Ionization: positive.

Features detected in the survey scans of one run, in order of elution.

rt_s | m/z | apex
897 | 778.595 | 2.3e1
897 | 297.106 | 9.7e0
897 | 509.428 | 4.1e0
898 | 141.969 | 1.5e1
898 | 108.523 | 1.3e1
898 | 244.902 | 1.1e1
898 | 137.975 | 5.2e0
898 | 401.309 | 4.1e0
899 | 779.589 | 1.5e1
899 | 149.033 | 1.3e1
899 | 112.974 | 5.3e0
899 | 142.105 | 3.0e0
900 | 570.491 | 3.1e1
900 | 715.252 | 1.0e1
901 | 702.590 | 1.6e1
901 | 484.419 | 1.2e1
901 | 247.892 | 1.0e1
901 | 157.002 | 7.1e0
901 | 827.577 | 3.0e0
902 | 149.944 | 2.6e1
902 | 128.042 | 1.0e1
903 | 704.250 | 1.5e1
903 | 746.607 | 1.3e1
903 | 183.981 | 1.0e1
903 | 228.215 | 1.0e1
903 | 528.466 | 8.1e0
904 | 614.520 | 2.7e1
904 | 454.414 | 1.2e1
905 | 224.006 | 2.2e1
905 | 111.529 | 1.5e1
905 | 536.205 | 9.2e0
905 | 572.491 | 8.1e0
906 | 186.993 | 1.6e1
906 | 716.255 | 1.2e1
906 | 106.914 | 1.1e1
906 | 659.538 | 1.0e1
906 | 171.162 | 9.1e0
907 | 113.971 | 2.9e1
907 | 141.006 | 2.3e1
907 | 102.101 | 1.3e1
907 | 114.966 | 9.1e0
907 | 715.597 | 7.1e0
908 | 526.467 | 2.5e1
908 | 199.191 | 6.1e0
909 | 658.544 | 2.5e1
909 | 526.460 | 2.2e1
909 | 102.513 | 1.4e1
909 | 339.363 | 1.0e1
909 | 102.134 | 8.1e0
910 | 438.410 | 1.2e1
911 | 570.500 | 1.9e1
911 | 186.991 | 1.8e1
911 | 100.968 | 1.6e1
911 | 452.419 | 9.1e0
912 | 391.307 | 1.8e1
912 | 179.080 | 8.1e0
912 | 113.024 | 7.1e0
912 | 595.197 | 5.1e0
912 | 410.383 | 4.1e0
912 | 566.347 | 4.1e0
913 | 141.971 | 3.3e1
913 | 753.539 | 1.0e1
913 | 366.340 | 7.1e0
913 | 225.006 | 5.1e0
914 | 135.980 | 1.8e1
914 | 170.109 | 1.2e1
914 | 402.836 | 6.1e0
915 | 241.900 | 1.8e1
915 | 427.397 | 1.8e1
915 | 103.966 | 1.6e1
915 | 281.073 | 1.0e1
915 | 136.029 | 8.1e0
915 | 109.521 | 5.1e0
916 | 139.997 | 3.1e1
916 | 658.553 | 2.3e1
916 | 170.106 | 1.2e1
916 | 137.974 | 1.2e1
917 | 172.999 | 1.3e1
917 | 171.160 | 1.2e1
918 | 101.973 | 2.6e1
918 | 100.964 | 1.6e1
918 | 114.969 | 9.1e0
918 | 396.352 | 8.1e0
919 | 715.246 | 1.8e1
919 | 106.917 | 1.2e1
919 | 103.962 | 9.1e0
919 | 177.069 | 6.1e0
920 | 140.983 | 3.2e1
920 | 118.970 | 8.1e0
920 | 142.104 | 6.1e0
921 | 539.185 | 2.3e1
921 | 584.513 | 1.5e1
921 | 149.035 | 1.3e1
921 | 119.968 | 1.2e1
921 | 108.913 | 1.1e1
921 | 313.931 | 1.1e1
922 | 185.000 | 3.1e1
922 | 355.089 | 2.2e1
922 | 183.977 | 1.3e1
922 | 428.400 | 1.2e1
922 | 143.003 | 1.0e1
922 | 136.034 | 1.0e1
922 | 554.486 | 8.7e0
923 | 102.135 | 1.0e1
924 | 702.575 | 2.0e1
924 | 102.095 | 1.9e1
924 | 187.141 | 6.1e0
925 | 526.467 | 2.4e1
925 | 391.304 | 1.6e1
926 | 224.007 | 2.1e1
926 | 172.997 | 9.1e0
927 | 927.303 | 3.0e1
927 | 102.139 | 1.1e1
927 | 468.434 | 5.5e0
928 | 482.871 | 8.1e0
928 | 435.393 | 6.1e0
928 | 707.521 | 3.0e0
929 | 658.542 | 2.5e1
929 | 628.540 | 1.2e1
929 | 282.238 | 8.2e0
929 | 807.269 | 6.1e0
930 | 153.138 | 1.2e1
930 | 746.625 | 9.1e0
930 | 102.082 | 9.1e0
932 | 484.412 | 1.1e1
932 | 157.002 | 8.1e0
933 | 226.191 | 1.3e1
933 | 112.972 | 5.1e0
934 | 240.284 | 2.6e1
934 | 224.010 | 1.7e1
934 | 610.230 | 1.2e1
934 | 336.335 | 9.1e0
934 | 343.838 | 8.1e0
935 | 527.462 | 1.2e1
935 | 615.530 | 1.1e1
935 | 281.075 | 7.1e0
935 | 102.015 | 6.1e0
936 | 715.252 | 2.5e1
936 | 438.402 | 1.5e1
936 | 716.242 | 1.0e1
936 | 103.093 | 1.0e1
936 | 791.256 | 8.2e0
936 | 496.442 | 7.1e0
937 | 536.200 | 2.3e1
937 | 108.913 | 1.1e1
937 | 712.501 | 9.1e0
937 | 199.200 | 6.1e0
937 | 449.407 | 4.1e0
938 | 184.996 | 2.2e1
938 | 145.962 | 1.9e1
938 | 106.914 | 1.5e1
938 | 438.410 | 1.4e1
938 | 684.251 | 8.2e0
939 | 614.520 | 2.7e1
939 | 611.226 | 9.1e0
940 | 536.205 | 2.6e1
940 | 133.987 | 2.5e1
940 | 427.401 | 1.5e1
940 | 352.336 | 1.2e1
940 | 142.108 | 7.1e0
941 | 428.393 | 1.3e1
941 | 297.099 | 6.1e0
942 | 282.294 | 2.8e1
942 | 753.545 | 8.8e0
942 | 408.376 | 6.1e0
942 | 109.107 | 3.0e0
943 | 391.310 | 2.3e1
943 | 172.995 | 9.4e0
943 | 284.938 | 9.1e0
943 | 186.997 | 8.1e0
944 | 407.365 | 8.1e0
945 | 106.918 | 1.5e1
945 | 335.300 | 1.4e1
945 | 740.564 | 6.1e0
946 | 571.506 | 1.1e1
946 | 291.267 | 1.0e1
946 | 103.965 | 1.0e1
946 | 113.024 | 6.1e0
946 | 137.976 | 4.1e0
947 | 526.457 | 3.0e1
947 | 714.596 | 9.1e0
949 | 184.997 | 1.8e1
949 | 143.007 | 7.1e0
949 | 135.981 | 7.1e0
951 | 927.314 | 1.3e1
952 | 410.956 | 2.9e1
952 | 102.096 | 2.8e1
952 | 407.951 | 2.6e1
952 | 245.900 | 2.3e1
952 | 610.224 | 1.2e1
952 | 377.347 | 7.1e0
952 | 108.522 | 6.1e0
953 | 537.196 | 1.7e1
953 | 124.098 | 5.1e0
953 | 454.389 | 5.1e0
954 | 409.948 | 1.4e1
954 | 488.405 | 4.1e0
955 | 101.974 | 1.4e1
955 | 527.472 | 8.2e0
955 | 174.991 | 6.6e0
955 | 531.418 | 6.1e0
955 | 143.002 | 6.1e0
955 | 111.530 | 4.1e0
956 | 482.429 | 1.8e1
956 | 142.104 | 1.1e1
957 | 291.266 | 8.3e0
957 | 124.091 | 6.1e0
957 | 112.091 | 4.2e0
957 | 759.264 | 4.1e0
957 | 108.088 | 3.0e0
958 | 108.915 | 1.5e1
958 | 927.302 | 1.0e1
958 | 455.366 | 3.0e0
959 | 117.969 | 1.7e1
959 | 133.984 | 1.1e1
959 | 153.135 | 8.6e0
960 | 384.375 | 2.8e1
960 | 466.434 | 7.1e0
961 | 102.138 | 1.3e1
962 | 147.944 | 3.3e1
962 | 335.302 | 1.4e1
962 | 498.445 | 1.0e1
962 | 616.516 | 5.1e0
962 | 147.003 | 4.1e0
963 | 352.339 | 1.0e1
963 | 406.359 | 9.7e0
963 | 571.488 | 6.1e0
964 | 211.178 | 1.2e1
965 | 536.202 | 3.1e1
965 | 271.297 | 2.5e1
965 | 256.284 | 1.3e1
965 | 229.218 | 1.1e1
965 | 187.142 | 8.0e0
965 | 780.478 | 3.0e0
966 | 149.031 | 1.5e1
966 | 102.081 | 1.4e1
966 | 528.449 | 9.1e0
966 | 102.511 | 3.0e0
967 | 183.152 | 1.7e1
967 | 184.998 | 1.1e1
967 | 284.932 | 1.0e1
968 | 147.940 | 2.8e1
968 | 482.440 | 1.4e1
968 | 427.408 | 1.3e1
968 | 106.915 | 1.2e1
968 | 199.197 | 8.1e0
968 | 758.266 | 4.1e0
969 | 614.528 | 1.3e1
969 | 139.998 | 8.1e0
969 | 343.830 | 5.1e0
970 | 243.904 | 3.1e1
970 | 282.306 | 1.1e1
970 | 117.966 | 1.0e1
970 | 270.296 | 8.1e0
970 | 556.475 | 7.1e0
971 | 133.989 | 6.2e0
971 | 250.204 | 2.0e0
972 | 102.097 | 2.7e1
972 | 112.025 | 8.2e0
972 | 279.252 | 4.1e0
972 | 355.221 | 2.0e0
973 | 245.896 | 1.7e1
973 | 106.915 | 1.2e1
973 | 179.081 | 5.1e0
974 | 102.137 | 1.5e1
974 | 610.227 | 1.4e1
975 | 526.458 | 1.4e1
975 | 284.313 | 1.1e1
975 | 527.477 | 7.2e0
976 | 366.336 | 7.1e0
976 | 425.393 | 4.1e0
976 | 421.371 | 2.0e0
978 | 439.394 | 3.0e0
979 | 611.211 | 1.3e1
979 | 100.085 | 8.1e0
979 | 187.139 | 4.5e0
979 | 128.036 | 4.1e0
979 | 113.970 | 3.0e0
979 | 532.398 | 2.0e0
980 | 142.104 | 1.4e1
983 | 614.520 | 1.3e1
983 | 182.977 | 1.2e1
983 | 136.030 | 1.2e1
983 | 149.037 | 8.1e0
983 | 702.584 | 5.1e0
984 | 282.292 | 1.0e1
984 | 339.369 | 7.1e0
984 | 717.597 | 5.1e0
985 | 170.106 | 2.5e1
985 | 124.094 | 8.1e0
985 | 120.066 | 7.1e0
986 | 100.018 | 6.1e0
986 | 112.022 | 4.1e0
986 | 201.991 | 3.0e0
987 | 171.161 | 1.9e1
987 | 199.189 | 6.1e0
987 | 441.388 | 4.1e0
988 | 111.025 | 2.8e1
988 | 103.965 | 1.3e1
988 | 141.004 | 1.3e1
988 | 537.202 | 8.1e0
988 | 440.386 | 8.1e0
988 | 103.091 | 7.1e0
988 | 112.091 | 4.1e0
989 | 102.130 | 1.5e1
989 | 716.610 | 1.0e1
989 | 293.234 | 4.1e0
990 | 106.914 | 1.4e1
990 | 158.170 | 5.1e0
990 | 350.285 | 3.0e0
991 | 100.078 | 4.1e0
992 | 186.999 | 4.1e0
993 | 482.430 | 6.1e0
993 | 291.272 | 4.1e0
995 | 144.993 | 1.7e1
995 | 236.188 | 7.1e0
995 | 313.262 | 2.0e0
996 | 142.109 | 1.3e1
998 | 170.111 | 1.2e1
999 | 144.990 | 1.6e1
999 | 141.004 | 6.2e0
1000 | 111.028 | 7.1e0
1000 | 195.135 | 6.1e0
1002 | 112.098 | 5.1e0
1004 | 149.033 | 1.3e1
1005 | 145.965 | 4.1e0
1006 | 123.110 | 2.0e0
1008 | 124.093 | 6.1e0
1008 | 115.974 | 2.0e0
1010 | 105.965 | 8.8e0
1011 | 614.543 | 3.0e0
1011 | 100.091 | 2.1e0
1012 | 195.137 | 3.0e0
1013 | 149.940 | 1.9e1
1015 | 391.314 | 1.8e1
1018 | 122.108 | 2.0e0
1021 | 526.454 | 6.1e0
1021 | 120.065 | 4.1e0
1023 | 528.444 | 4.1e0
1024 | 108.910 | 1.0e1
1024 | 236.984 | 5.1e0
1024 | 174.143 | 3.0e0
1025 | 228.211 | 3.0e1
1025 | 147.943 | 2.5e1
1025 | 102.095 | 2.3e1
1025 | 102.136 | 1.8e1
1025 | 105.966 | 9.1e0
1025 | 234.977 | 6.1e0
1025 | 124.096 | 6.1e0
1026 | 149.030 | 4.1e0
1027 | 106.916 | 9.4e0
1027 | 112.096 | 5.1e0
1028 | 236.185 | 3.5e0
1030 | 379.338 | 3.0e0
1031 | 112.096 | 5.1e0
1031 | 243.898 | 5.1e0
1032 | 144.997 | 2.4e1
1032 | 105.962 | 8.0e0
1034 | 108.912 | 1.0e1
1035 | 484.424 | 5.1e0
1036 | 103.964 | 1.8e1
1036 | 146.989 | 1.0e1
1036 | 234.977 | 5.1e0
1038 | 142.106 | 9.1e0
1041 | 149.946 | 1.8e1
1044 | 291.259 | 4.1e0
1047 | 149.941 | 1.8e1
1047 | 171.158 | 9.1e0
1048 | 103.096 | 6.1e0
1049 | 106.914 | 1.0e1
1051 | 234.979 | 1.5e1
1051 | 243.904 | 3.0e0
1051 | 143.969 | 2.0e0
1054 | 105.961 | 9.1e0
1054 | 171.158 | 6.1e0
1054 | 339.374 | 3.0e0
1055 | 149.945 | 2.2e1
1055 | 111.096 | 2.0e0
1056 | 112.096 | 2.0e1
1057 | 108.089 | 1.5e1
1057 | 105.965 | 6.1e0
1058 | 100.088 | 3.0e0
1058 | 100.124 | 2.0e0
1060 | 358.292 | 3.0e0
1062 | 713.286 | 9.1e0
1062 | 106.914 | 8.1e0
1063 | 217.118 | 8.1e0
1063 | 115.088 | 3.0e0
1063 | 658.531 | 2.0e0
1064 | 498.930 | 2.6e1
1065 | 446.917 | 2.0e1
1066 | 236.981 | 1.6e1
1067 | 208.984 | 4.1e0
1072 | 105.965 | 1.4e1
1074 | 242.904 | 3.0e1
1074 | 158.014 | 2.0e1
1074 | 131.942 | 1.6e1
1074 | 391.314 | 1.5e1
1075 | 127.467 | 1.9e1
1075 | 151.992 | 1.1e1
